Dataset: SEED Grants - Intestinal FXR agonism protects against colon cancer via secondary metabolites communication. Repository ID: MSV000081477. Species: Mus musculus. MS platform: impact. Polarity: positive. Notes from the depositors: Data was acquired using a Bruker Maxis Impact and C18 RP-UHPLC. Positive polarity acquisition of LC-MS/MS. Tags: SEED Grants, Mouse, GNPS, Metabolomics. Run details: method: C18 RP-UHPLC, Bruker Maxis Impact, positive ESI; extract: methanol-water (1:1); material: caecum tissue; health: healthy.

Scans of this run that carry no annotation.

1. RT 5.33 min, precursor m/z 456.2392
       m/z  Intensity
  182.0962       24.1
  183.1028      100.0
  184.1058       24.2

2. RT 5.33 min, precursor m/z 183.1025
       m/z  Intensity
  116.0589        3.7
  117.0592        3.0
  139.0535        3.2
  140.0578        3.6
  141.0721        3.2
  142.0732        2.6
  143.0752        5.2
  144.0782        4.6
  153.0690        5.4
  154.0715        6.6
  165.0694       19.4
  166.0759       66.5
  167.0746       26.1
  168.0779       14.6
  169.0636        4.3
  180.0806       17.9
  181.0867       68.0
  183.1023      100.0

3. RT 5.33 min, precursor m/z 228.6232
       m/z  Intensity
  129.0346        3.3
  131.0705        4.1
  146.0603        2.9
  147.0435        4.6
  156.0450        4.0
  163.0611        4.2
  165.0683        9.2
  166.0761       32.2
  167.0798       11.0
  168.0800        3.2
  174.0545        6.8
  180.0794        3.3
  181.0882       11.6
  182.0937       18.4
  183.1024      100.0
  184.1071       20.1
  199.0730       22.5
  200.0774        3.5

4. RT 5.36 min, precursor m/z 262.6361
       m/z  Intensity
  163.0624       13.2
  167.0225       11.9
  180.0871        7.6
  181.0956        8.0
  191.0723        7.5
  195.1087        6.1
  206.0971       21.1
  207.1026       41.0
  208.1097       12.7
  219.1052        6.7
  220.1124       30.9
  221.1181       41.4
  222.1169       18.8
  234.1317       11.7
  235.1346       61.0
  236.1390      100.0
  237.1454       22.8
  253.1504        7.8

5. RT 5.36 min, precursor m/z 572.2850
       m/z  Intensity
  183.1031       76.2
  207.1023       80.9
  211.1322       48.7
  220.1105       66.7
  221.1153       35.9
  233.1171       84.3
  237.1152       44.5
  255.1250       53.2
  263.1295       35.4
  281.1408       97.7
  492.2378      100.0
  493.2386       52.7
  494.2555       53.4
  506.2569       55.8
  518.2554       66.7
  528.2583       61.0
  536.2640       91.1
  554.2725       47.4

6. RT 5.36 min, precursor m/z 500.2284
       m/z  Intensity
  183.1010        8.4
  184.0849        4.7
  196.1108        8.3
  197.1186       64.0
  198.0922        5.1
  198.1209       10.5
  210.0883       10.3
  210.1270        4.9
  211.0972      100.0
  211.1341       68.2
  212.0997        6.6
  212.1387       15.6
  235.1345       18.1
  236.1427       16.6
  257.1378        7.8
  456.2741       47.0
  457.2813       13.3
  498.2499       18.9

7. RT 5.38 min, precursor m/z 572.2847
       m/z  Intensity
  183.1021       50.4
  197.1183       30.1
  207.1018       59.2
  211.1333       66.1
  220.1102       51.8
  233.1187       59.5
  237.1120       32.9
  251.1297       22.4
  255.1210       24.9
  267.1602      100.0
  281.1422       94.2
  299.1503       27.3
  492.2388       86.7
  493.2432       38.3
  494.2540       31.5
  518.2548       45.8
  536.2648       56.3
  554.2722       35.1

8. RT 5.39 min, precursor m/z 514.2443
       m/z  Intensity
  182.0959        2.6
  183.1026       27.2
  184.0863        6.9
  211.1340        2.8
  224.1068        8.3
  225.1131      100.0
  226.1164       14.4
  257.1390        4.4

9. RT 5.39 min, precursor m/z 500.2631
       m/z  Intensity
  183.1028       13.4
  196.1121        8.2
  197.1176       97.6
  198.1209       12.2
  209.1154        6.0
  210.0906        5.9
  210.1281       21.4
  211.0963       31.2
  211.1346      100.0
  212.0984       14.5
  212.1384       13.1
  225.1111       12.4
  227.0905        7.6
  227.1317        9.8
  236.1417        9.7
  456.2723       34.7
  457.2841       12.0
  500.2623       16.5

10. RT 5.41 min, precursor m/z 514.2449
       m/z  Intensity
  182.0962        3.7
  183.1024       29.9
  184.0869        7.6
  211.1335        3.0
  224.1068        9.1
  225.1129      100.0
  226.1161       14.5
  257.1393        3.2

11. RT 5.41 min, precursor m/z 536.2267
       m/z  Intensity
  183.1015       28.2
  184.1091        6.4
  197.1147        6.4
  211.1325        7.4
  220.1088        9.9
  225.1122       11.4
  233.1218        5.8
  234.1276        9.8
  235.1349       27.7
  236.1400        5.5
  249.1121        5.6
  262.1563       48.5
  263.1591        7.4
  294.1463        7.9
  410.1581       20.7
  412.1772       10.2
  534.2852      100.0
  536.2255       75.3

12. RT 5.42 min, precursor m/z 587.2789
       m/z  Intensity
  183.1005        4.4
  197.1179        2.4
  207.1009        8.3
  210.1297       10.1
  211.1342      100.0
  212.1363       13.6
  213.1405        2.0
  554.2775        6.0
  555.2767        2.3

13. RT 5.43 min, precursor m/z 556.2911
       m/z  Intensity
  235.1338       10.2
  236.1390        3.6
  266.1540       10.5
  267.1599      100.0
  268.1635       19.2
  524.2654        8.5
  525.2699        2.7

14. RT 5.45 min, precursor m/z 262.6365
       m/z  Intensity
  104.0554        4.6
  110.0561        4.6
  118.0697       29.9
  172.0380        7.0
  179.0836        5.9
  180.0910        6.6
  194.1085        5.3
  205.0876        5.0
  206.0958       17.7
  207.1028      100.0
  208.1068       22.7
  220.1105       19.8
  221.1181       25.8
  222.1240        5.7
  234.1274       10.6
  235.1336       32.1
  236.1418       52.9
  237.1458       10.2

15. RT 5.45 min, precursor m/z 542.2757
       m/z  Intensity
  183.1021       11.7
  184.1036        3.2
  197.1148        3.7
  211.0961        3.1
  211.1329        9.3
  220.1103       10.2
  225.1117        4.1
  235.1349       36.4
  236.1396       10.4
  251.1300        6.4
  252.1377        8.4
  253.1442      100.0
  254.1464       22.2
  267.1602        4.9
  398.1996        8.0
  524.2659       15.2
  525.2656        5.2
  540.2639        3.3

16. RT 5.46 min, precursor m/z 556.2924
       m/z  Intensity
  183.1038        2.6
  211.0970        2.2
  225.1142        2.7
  235.1351        6.8
  236.1398        2.8
  237.1468        2.5
  249.1491        3.7
  266.1550       10.4
  267.1601      100.0
  268.1631       16.3
  524.2666        3.2
  526.2777        2.7
  538.2824        4.5

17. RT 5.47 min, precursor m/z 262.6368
       m/z  Intensity
  104.0555        6.3
  118.0694       16.4
  163.0605        5.8
  179.0806        8.7
  180.0862        7.6
  193.0927        7.5
  194.1027        5.5
  205.0887       11.0
  206.0954       16.5
  207.1026      100.0
  208.1048       20.8
  219.1075        5.3
  220.1104       26.6
  221.1190       20.0
  234.1272        9.1
  235.1328       41.7
  236.1417       34.2
  237.1456        9.7

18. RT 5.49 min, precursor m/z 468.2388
       m/z  Intensity
  182.0956        2.4
  183.1027        6.0
  196.1119       10.7
  197.1180      100.0
  198.1214       14.1

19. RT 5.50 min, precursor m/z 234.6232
       m/z  Intensity
   91.0471        6.3
  109.0634        9.4
  116.0499        7.4
  128.0659        5.5
  144.0443       10.7
  153.0736        6.2
  164.0623        7.7
  165.0633        8.3
  169.0903        5.6
  170.0937        8.1
  181.0879        9.4
  182.0931       20.3
  183.1012      100.0
  184.1065       14.9
  196.1088       11.5
  197.1161       42.6
  198.1210       12.6
  208.0884       10.7

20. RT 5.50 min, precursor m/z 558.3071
       m/z  Intensity
  177.0894        6.9
  183.1044        9.2
  184.1040        7.2
  197.1165       18.9
  199.0906        6.8
  211.1353       17.3
  212.1330       11.7
  221.1149        6.9
  225.1077       23.8
  234.1233        6.6
  236.1446        9.7
  249.1472       14.6
  266.1546       18.1
  267.1219       10.0
  267.1599      100.0
  268.1624       10.4
  526.2727       13.9
  538.2836       12.7

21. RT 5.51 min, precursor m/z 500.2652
       m/z  Intensity
  177.0755        2.8
  183.1035        3.4
  196.1122        5.9
  197.1181       70.7
  198.1242       14.5
  210.1271        5.8
  211.1335      100.0
  212.1385       20.3
  213.1453        4.0
  226.1097        2.3
  227.1276        2.5
  359.1756        2.6
  374.1956       21.8
  375.2005        5.9
  387.1683        6.4
  402.1913        4.4
  500.2641       56.2

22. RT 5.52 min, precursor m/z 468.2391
       m/z  Intensity
  183.1019       11.0
  196.1116       11.0
  197.1181      100.0
  198.1214       17.2

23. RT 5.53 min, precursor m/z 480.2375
       m/z  Intensity
  159.0648        2.9
  183.1019       15.6
  184.0861        4.0
  184.1053        2.8
  193.0919        2.4
  196.1100        4.6
  197.1176      100.0
  198.1219       22.9
  210.0909       11.7
  210.1253        3.5
  211.0969       66.4
  211.1337       57.7
  212.0996        4.6
  212.1379       14.9
  235.1354        4.0
  463.2135        2.3
  478.2198       22.7
  480.2376        3.6

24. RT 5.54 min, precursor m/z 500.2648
       m/z  Intensity
  196.1120        8.4
  197.1183       50.4
  198.1224        8.9
  199.0976        5.4
  210.1261       12.3
  211.1339      100.0
  212.1391       23.3
  213.0764        5.1
  213.1454        4.1
  226.0870        2.3
  227.0926       21.0
  359.1719        3.0
  373.1880        2.7
  374.1977       19.5
  375.2001        4.6
  387.1689        6.9
  402.1948        3.6
  500.2656       40.1

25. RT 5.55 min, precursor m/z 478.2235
       m/z  Intensity
  196.1122        9.5
  197.1181      100.0
  198.1226       11.4
  210.0907        3.3
  210.1290        6.3
  211.0973        7.6
  211.1339       68.9
  212.1383       14.1
  478.2234       32.4

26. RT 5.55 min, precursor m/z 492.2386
       m/z  Intensity
   74.0938        1.1
  110.0708        1.6
  156.0752        2.4
  159.0686        1.3
  183.1025        3.3
  197.1175        2.6
  211.1028        1.2
  211.1356        2.2
  218.0904        1.6
  219.1033       14.1
  220.1113       48.1
  221.1154       17.8
  222.1234        4.3
  227.1174        1.5
  252.1068        2.3
  284.1369        1.1
  449.3761        1.0
  492.2390      100.0

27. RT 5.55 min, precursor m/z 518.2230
       m/z  Intensity
  183.1049        8.6
  197.0820        5.7
  197.1172       10.5
  211.1333       10.7
  212.1365        5.3
  226.0677       11.6
  227.0746       52.3
  228.0852       17.6
  229.0888       62.7
  230.0621       45.1
  230.0945        8.1
  231.0666       13.0
  234.1241        6.9
  235.1331       21.3
  244.0792       14.1
  245.0849      100.0
  246.0919       10.0
  247.0845        5.0

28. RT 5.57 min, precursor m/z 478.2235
       m/z  Intensity
  183.1021        3.2
  196.1115       10.6
  197.1179      100.0
  198.1216       11.8
  210.0888        2.8
  210.1281       10.2
  211.0983        5.3
  211.1339       58.1
  212.1387       13.1
  478.2243       23.4

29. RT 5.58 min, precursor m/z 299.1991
       m/z  Intensity
   83.0884        7.1
  120.0843        7.3
  128.0654        7.8
  131.0027        8.3
  143.0725        9.0
  144.0813       10.0
  145.0928        9.4
  165.0868        7.3
  170.0943        8.9
  181.1048        9.0
  196.1116       19.3
  197.1177      100.0
  198.1215       43.8
  203.0903        9.2
  211.1327       23.6
  212.1374        7.4
  217.0916        8.0
  221.1195        7.3

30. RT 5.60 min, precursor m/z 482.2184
       m/z  Intensity
  182.0946        2.7
  183.1038       22.6
  184.0851        7.8
  197.1184        7.0
  210.0900       11.3
  211.0973      100.0
  212.0990       16.4
  213.1030        3.4
